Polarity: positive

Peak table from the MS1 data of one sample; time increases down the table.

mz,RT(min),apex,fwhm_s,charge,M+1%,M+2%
341.989,0.35,6.1e3,2,-,-,-
374.102,0.35,5.2e3,2,-,-,-
170.092,0.35,4.5e3,1,-,-,-
488.987,0.35,4.3e3,1,-,-,-
112.085,0.35,4.1e3,2,-,-,-
497.932,0.35,3.9e3,1,-,-,-
93.044,0.35,3.9e3,2,-,-,-
631.869,0.35,3.8e3,1,-,-,-
124.999,0.36,2.0e4,1,-,-,-
241.032,0.36,1.8e4,2,-,-,-
441.180,0.36,1.1e4,1,-,-,-
532.003,0.36,9.3e3,1,-,-,-
414.004,0.36,9.2e3,2,-,-,-
430.015,0.36,6.7e3,2,-,-,-
329.087,0.36,5.8e3,2,-,-,-
331.073,0.36,5.6e3,2,-,-,-
483.950,0.36,5.5e3,2,-,-,-
86.096,0.36,4.1e3,1,-,-,-
276.157,0.36,2.3e4,1,-,-,-
283.020,0.36,2.2e4,2,-,-,-
298.996,0.36,1.7e4,2,-,-,-
304.163,0.36,1.4e4,2,-,-,-
102.054,0.36,1.3e4,1,-,-,-
126.021,0.36,8.4e3,2,-,-,-
113.070,0.36,7.1e3,1,-,-,-
313.054,0.36,7.0e3,5,-,-,-
445.996,0.36,5.4e3,1,-,-,-
166.054,0.36,3.9e3,1,-,-,-
219.050,0.37,1.0e4,2,-,-,-
381.964,0.37,7.8e3,2,-,-,-
320.977,0.37,7.4e3,3,-,-,-
255.065,0.37,6.6e3,2,-,-,-
283.985,0.37,6.5e3,7,-,-,-
310.115,0.37,6.3e3,2,-,-,-
336.951,0.37,5.6e3,3,-,-,-
314.114,0.37,5.0e3,2,-,-,-
708.265,0.37,4.6e3,2,1,24,-
340.024,0.37,3.9e3,2,-,-,-
203.410,0.37,2.7e4,2,-,-,-
114.065,0.37,2.5e4,2,-,-,-
